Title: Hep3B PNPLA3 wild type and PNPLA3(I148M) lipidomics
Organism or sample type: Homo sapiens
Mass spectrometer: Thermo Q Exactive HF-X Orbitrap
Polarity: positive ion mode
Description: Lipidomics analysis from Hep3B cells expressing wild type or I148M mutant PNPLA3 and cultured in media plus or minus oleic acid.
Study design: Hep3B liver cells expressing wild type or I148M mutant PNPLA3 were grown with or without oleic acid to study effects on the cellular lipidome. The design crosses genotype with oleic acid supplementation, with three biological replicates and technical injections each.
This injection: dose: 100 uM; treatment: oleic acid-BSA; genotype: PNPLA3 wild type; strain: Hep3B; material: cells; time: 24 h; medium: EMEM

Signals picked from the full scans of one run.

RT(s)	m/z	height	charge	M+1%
1017	636.629	5.6e5	-	-
1018	662.645	1.3e6	-	-
1018	644.634	9.5e5	-	-
1018	820.704	6.7e5	-	-
1018	821.705	5.8e5	1	43
1018	825.656	5.4e5	-	-
1018	800.651	8.4e5	-	-
1019	708.610	1.3e6	1	45
1020	751.564	7.6e5	1	50
1021	876.647	2.5e6	1	62
1022	834.679	3.6e6	1	48
1022	794.687	3.0e6	1	48
1022	633.635	8.0e5	-	-
1022	761.697	5.1e5	-	-
1024	776.616	8.1e5	1	54
1024	654.638	7.7e5	1	35
1025	692.666	4.9e6	1	39
1025	686.585	1.8e6	1	40
1025	1318.233	8.8e5	1	88
1025	612.608	7.2e5	1	48
1025	620.634	6.0e5	1	51
1026	724.605	2.3e6	-	-
1026	383.331	5.7e5	-	-
1027	841.716	7.0e6	1	61
1027	824.614	7.6e5	1	53
1028	876.685	1.4e6	1	56
1030	1028.789	6.5e5	1	64
1031	662.645	2.1e6	1	62
1031	644.634	1.7e6	1	58
1031	684.624	1.7e6	-	-
1031	727.564	9.8e5	1	49
1031	646.649	8.0e5	1	61
1031	736.507	5.3e5	-	-
1032	624.629	1.0e6	1	52
1033	820.704	5.4e5	-	-
1035	844.679	7.1e6	1	50
1035	896.709	6.4e5	1	62
1036	776.653	2.0e6	1	58
1036	650.642	9.2e5	1	48
1036	698.609	8.0e5	-	-
1036	821.707	6.7e5	1	38
1037	878.659	6.8e5	1	55
1038	803.672	7.9e5	-	-
1038	834.718	5.5e5	-	-
1039	1011.917	5.3e6	1	66
1039	984.905	4.2e6	1	82
1039	989.862	3.3e6	1	68
1039	1026.948	1.3e6	1	48
1039	1025.933	8.6e5	-	-
1039	874.655	7.9e5	1	55
1039	892.675	5.7e5	1	68
1040	947.912	5.0e6	1	71
1040	819.712	7.3e5	-	-
1040	852.684	3.0e6	-	-
1040	369.351	2.0e6	1	30
1040	701.549	1.1e6	-	-
1040	703.568	1.1e6	1	48
1040	725.610	9.6e5	1	40
1040	696.593	7.5e5	1	48
1040	293.211	5.6e5	-	-
1040	905.670	5.3e5	-	-
1042	620.634	5.3e6	1	39
1042	818.709	4.0e6	-	-
1042	642.616	9.9e5	1	50
1042	815.790	7.8e5	1	66
1042	664.672	7.0e5	-	-
1043	680.667	2.1e6	-	-
1043	878.699	6.1e5	-	-
1043	797.691	6.0e5	-	-
1044	853.689	1.5e6	1	31
1044	674.582	9.2e5	1	49
1044	828.645	7.2e5	-	-
1044	920.708	5.1e5	-	-
1045	269.226	1.0e6	-	-
1045	822.555	5.3e5	-	-
1045	808.930	5.0e5	-	-
1046	1128.316	1.7e6	1	108
1047	1283.158	6.5e6	1	93
1047	699.590	4.1e6	1	50
1047	668.618	2.7e6	1	48
1047	1310.168	1.9e6	1	110
1047	673.574	1.6e6	-	-
1047	715.563	1.6e6	-	-
1047	1288.113	1.6e6	1	107
1047	395.352	1.4e6	1	30
1047	1325.197	7.1e5	1	82
1047	313.274	5.3e5	-	-
1048	694.635	6.5e6	1	50
1048	1246.162	2.3e6	1	88
1048	339.289	1.1e6	1	27
1048	868.710	5.8e5	-	-
1048	819.666	5.2e5	1	34
1049	834.718	1.2e6	1	54
1050	860.734	1.3e6	1	85
1050	865.690	1.3e6	1	50
1050	720.650	1.2e6	1	33
1051	886.749	1.2e6	-	-
1051	887.749	1.2e6	-	-
1051	891.705	1.1e6	1	68
1051	724.660	7.3e5	1	41
1051	383.331	6.3e5	-	-
1051	825.696	5.3e5	-	-
1053	995.910	6.7e5	1	79
1054	656.632	4.3e6	1	46
1054	678.688	2.6e6	1	46
1054	810.719	5.7e5	1	60
1055	818.662	1.0e6	-	-
1055	647.559	6.7e5	1	51
1055	816.650	1.4e6	1	56
1055	673.574	9.5e5	-	-
1055	662.645	7.6e5	-	-
1055	644.634	5.3e5	-	-
1057	854.659	6.4e5	1	52
1058	843.703	6.4e5	-	-
1058	786.638	5.5e5	-	-
1059	217.105	7.9e5	-	-
1060	676.660	3.3e6	1	50
1060	698.643	2.4e6	1	46
1060	658.650	2.3e6	1	49
1060	822.674	2.1e6	1	59
1061	888.765	1.5e6	-	-
1061	893.720	1.4e6	1	49
1061	660.665	1.1e6	1	53
1061	853.729	6.0e5	1	67
1062	723.602	4.6e6	-	-
1062	746.658	3.0e6	-	-
1062	630.616	2.1e6	1	41
1062	650.644	1.1e6	-	-
1062	632.635	1.1e6	-	-
1062	652.673	1.0e6	1	43
1062	672.627	8.1e5	-	-
1068	648.667	7.0e5	-	-
1069	1030.804	1.1e6	1	65
1069	1056.820	4.7e6	1	65
1069	603.534	1.8e6	1	41
1069	339.289	7.3e5	-	-
1069	1061.776	5.8e5	1	63
1071	656.630	2.5e6	1	49
1071	678.687	1.9e6	1	47
1071	856.678	1.6e6	1	59
1071	383.331	1.3e6	-	-
1071	1203.336	1.2e6	1	107
1071	1202.335	9.9e5	-	-
1071	912.766	8.3e5	1	86
1071	841.686	6.7e5	1	54
1071	696.593	5.4e5	1	46
1071	827.710	5.1e5	-	-
1072	694.682	6.7e6	1	43
1072	862.749	3.7e6	1	68
1072	688.601	2.8e6	1	43
1072	867.704	1.9e6	1	51
1072	836.733	1.9e6	1	68
1072	1322.264	1.9e6	1	95
1072	614.623	1.8e6	1	51
1072	1300.282	9.7e5	1	88
1072	264.268	8.1e5	-	-
1074	829.717	3.1e6	-	-
1074	886.750	1.1e6	-	-
1076	834.719	1.1e6	1	64
1076	808.702	6.9e5	1	59
1077	735.569	1.1e6	1	52
1079	830.720	1.8e6	1	29
1079	721.580	8.1e5	1	44
1079	762.660	7.4e5	1	44
1079	743.638	5.3e5	1	41
1079	271.152	1.2e6	-	-
1079	855.744	9.7e5	-	-
1079	648.667	5.5e5	-	-
1080	869.720	1.7e6	-	-
1080	804.647	1.3e6	1	50
1080	838.691	1.3e6	1	56
1083	852.645	8.9e5	1	40
1085	938.781	1.5e6	1	75
1085	995.911	1.3e6	1	69
1085	943.737	9.0e5	1	61
1085	664.662	6.7e5	-	-
1085	646.651	6.2e5	1	56
1087	888.765	2.3e6	1	69
1087	894.727	5.4e5	-	-
1088	914.723	9.2e5	1	73
1088	796.697	6.6e5	1	59
1088	645.631	5.1e5	-	-
1089	795.629	7.5e6	1	67
1089	817.610	4.7e6	1	58
1089	839.664	4.2e6	1	72
1089	622.650	3.7e6	1	49
1089	833.584	1.3e6	1	55
1089	652.660	1.3e6	1	49
1089	711.569	1.3e6	1	64
1089	868.677	1.3e6	1	49
1089	921.751	1.3e6	1	59
1089	1362.944	9.7e5	1	81
1089	881.759	8.3e5	1	59
1089	234.097	7.3e5	-	-
1089	854.698	6.8e5	1	76
1090	1371.933	5.8e5	1	80
1090	671.576	5.7e5	1	57
1091	895.736	7.1e6	1	68
1091	869.721	4.2e6	1	59
1091	917.794	4.0e6	1	59
1091	855.744	2.5e6	1	63
1091	940.739	2.3e6	1	73
1091	573.487	2.0e6	1	33
1091	911.708	1.7e6	1	61
1091	946.805	8.0e5	1	50
1091	920.799	5.9e5	1	56
1092	1388.960	2.9e6	1	91
1092	1438.975	1.2e6	1	92
1092	885.694	9.4e5	1	63
1092	945.694	5.2e5	1	70
1093	864.708	1.8e6	1	65
1093	838.749	1.5e6	1	59
1093	1276.354	8.6e5	1	119
1093	843.702	7.1e5	1	52
1095	788.676	2.3e6	1	57
1095	762.660	6.9e5	1	58
1095	793.633	6.4e5	1	56
1095	940.796	2.3e6	-	-
1095	820.652	5.1e5	-	-
1096	964.797	3.1e6	1	83
1096	938.781	2.1e6	1	63
1096	969.753	1.5e6	1	67
1096	945.751	1.1e6	1	77
1096	943.737	1.0e6	-	-
1096	991.808	6.8e5	1	63
1097	888.765	2.1e6	1	71
1097	828.682	5.9e5	-	-
1098	664.662	2.4e6	-	-
1098	646.650	1.6e6	1	58
1098	1397.948	1.1e6	1	95
1098	1419.927	7.8e5	1	104
1098	648.666	5.9e5	-	-
1099	1464.990	2.4e6	1	91
1099	696.650	1.9e6	1	47
1099	744.621	7.9e5	-	-
1099	688.633	6.2e5	1	39
1100	722.666	7.7e6	1	46
1100	727.621	2.6e6	1	55
1100	712.645	2.3e6	1	60
1100	423.383	1.4e6	-	-
1100	339.289	1.1e6	-	-
1100	313.274	5.6e5	-	-
1100	759.592	5.3e5	-	-
1101	738.661	7.3e6	1	50
1101	652.660	8.1e5	1	48
1101	876.762	5.4e5	1	72
1102	898.759	2.3e6	1	34
1102	743.617	1.5e6	-	-
1103	866.780	7.5e6	1	60
1103	871.736	3.7e6	1	42
1103	940.740	3.3e6	1	69
1103	890.723	2.9e6	1	64
1103	934.803	1.4e6	1	69
1103	576.507	1.3e6	-	-
1103	887.709	6.6e5	1	78
1103	895.679	6.3e5	1	51
1103	945.695	6.2e5	-	-
1103	922.810	5.1e5	-	-
1104	883.775	2.7e6	-	-
1104	549.488	1.6e6	1	37
1104	1423.963	1.5e6	1	102
1104	1445.942	1.2e6	1	73
1104	687.571	9.8e5	1	57
1104	947.829	8.5e5	-	-
1104	908.786	7.4e5	1	62
1104	820.702	6.2e5	1	57
1104	918.745	5.8e5	-	-
1104	1376.960	5.1e5	1	62
1104	840.762	5.1e5	-	-
1105	1491.006	2.2e6	1	92
1105	662.681	1.1e6	1	46
1105	1084.851	1.0e6	1	75
1106	369.351	2.8e6	1	30
1106	769.631	2.6e6	1	53
1106	899.724	1.1e6	1	51
1106	785.606	7.6e5	-	-
1106	971.710	1.4e6	1	72
1106	993.769	1.0e6	1	68
1106	846.667	6.6e5	-	-
1106	987.683	6.5e5	-	-
1107	1058.836	2.4e6	1	74
1107	605.550	9.9e5	1	43
1108	964.796	1.6e6	1	74
1108	844.679	1.1e6	-	-
1108	819.646	8.4e5	-	-
1108	865.710	7.3e5	-	-
1109	840.707	7.5e6	1	66
1109	814.692	4.4e6	-	-
1109	898.723	1.6e6	-	-
1109	1402.976	1.3e6	1	96
1109	776.749	1.2e6	1	60
1109	903.662	9.6e5	1	65
1109	887.690	8.6e5	1	68
1109	1450.983	8.2e5	1	53
1109	696.650	8.1e5	-	-
1109	909.744	5.1e5	1	88
1110	1467.006	7.5e6	1	94
1110	940.796	6.8e6	1	74
1110	945.753	2.2e6	1	68
1110	919.740	8.6e5	-	-
1110	905.757	7.2e5	1	68
1110	961.726	6.8e5	-	-
1110	1471.958	5.9e5	1	92
1111	914.781	3.0e6	1	71
1111	383.331	1.5e6	-	-
1111	992.770	1.2e6	-	-
1111	878.724	6.2e5	-	-
1112	367.336	1.4e6	1	29
1112	1352.372	1.2e6	1	69
1112	1350.372	7.7e5	1	114
1112	802.765	6.9e5	1	58
1113	1428.990	2.1e6	1	74
1113	522.561	7.6e5	-	-
1114	897.751	6.3e6	1	47
1114	923.767	6.2e6	1	72
1114	603.535	3.8e6	1	44
1114	867.783	3.7e6	1	33
1114	945.823	3.2e6	1	66
1114	883.776	2.9e6	1	61
1114	575.503	2.9e6	-	-
1114	871.735	2.8e6	-	-
1114	577.519	2.5e6	1	40
1114	601.519	2.3e6	1	46
1114	939.740	1.5e6	-	-
1114	658.647	1.5e6	1	56
1114	913.724	1.4e6	1	64
1114	680.703	1.1e6	1	44
1114	805.686	1.1e6	1	29
1114	948.823	7.8e5	1	51
1114	974.836	6.2e5	1	68
1114	887.707	6.1e5	1	52
1114	1018.787	5.7e5	1	68
1114	550.491	5.1e5	-	-
1114	857.759	1.6e6	1	66
1115	862.749	3.9e6	1	63
1115	836.734	2.6e6	1	57
1115	1364.960	1.4e6	1	81
1116	880.715	1.2e6	1	65
1116	384.325	8.2e5	1	30
1116	802.694	8.1e5	1	50
1116	811.622	7.5e5	-	-
1117	921.694	1.7e6	1	54
1117	830.698	1.2e6	1	58
1117	876.803	6.2e5	-	-
1117	937.668	5.8e5	-	-
1118	1390.975	6.9e6	1	83
1118	872.711	2.7e6	1	54
1118	1373.948	1.0e6	1	103
1118	898.727	1.0e6	-	-
1118	760.691	8.4e5	-	-
1118	1395.928	5.8e5	1	79
1119	804.682	1.8e6	-	-
1119	1517.021	1.0e6	1	109
1119	972.771	7.5e5	1	56
1119	847.699	6.8e5	-	-
1120	864.765	6.9e6	1	53
1120	947.710	2.3e6	1	71
1120	963.684	9.2e5	1	61
1120	911.710	8.5e5	1	47
1120	906.810	5.6e5	1	74
1122	1455.006	1.2e6	1	98
1122	916.796	4.8e6	1	81
1122	369.351	3.5e6	1	30
1122	967.818	2.9e6	-	-
1122	966.812	2.6e6	-	-
1122	663.571	1.8e6	1	44
1122	678.676	1.3e6	1	50
1122	828.710	1.1e6	-	-
1122	660.665	1.1e6	1	48
1122	295.227	8.8e5	-	-
1122	726.660	7.6e5	1	68
1122	812.623	5.3e5	-	-
1123	752.676	3.5e6	1	47
1123	845.663	2.4e6	-	-
1123	970.775	2.1e6	1	63
1123	795.647	2.0e6	1	64
1123	1421.942	1.7e6	1	84
1123	973.726	1.2e6	-	-
1123	861.637	1.0e6	1	53
1123	685.555	7.3e5	1	45
1123	277.216	7.2e5	-	-
1123	757.631	6.3e5	1	70
1124	778.692	5.3e6	1	55
1124	1399.964	3.0e6	1	83
1124	783.645	9.1e5	1	64
1124	930.755	5.7e5	-	-
1125	871.679	5.2e6	1	43
1125	887.653	1.8e6	1	74
1125	922.753	1.3e6	-	-
1125	908.771	5.4e5	-	-
1125	932.827	5.4e5	1	77
1126	942.811	3.7e6	1	80
1126	573.487	1.1e6	1	39
1126	970.830	7.6e5	1	52
1127	1425.979	4.0e6	1	91
1127	846.695	1.4e6	-	-
1127	802.765	1.1e6	1	50
1127	904.798	8.4e5	1	59
1128	1493.022	5.7e6	1	90
1128	954.789	3.9e6	1	66
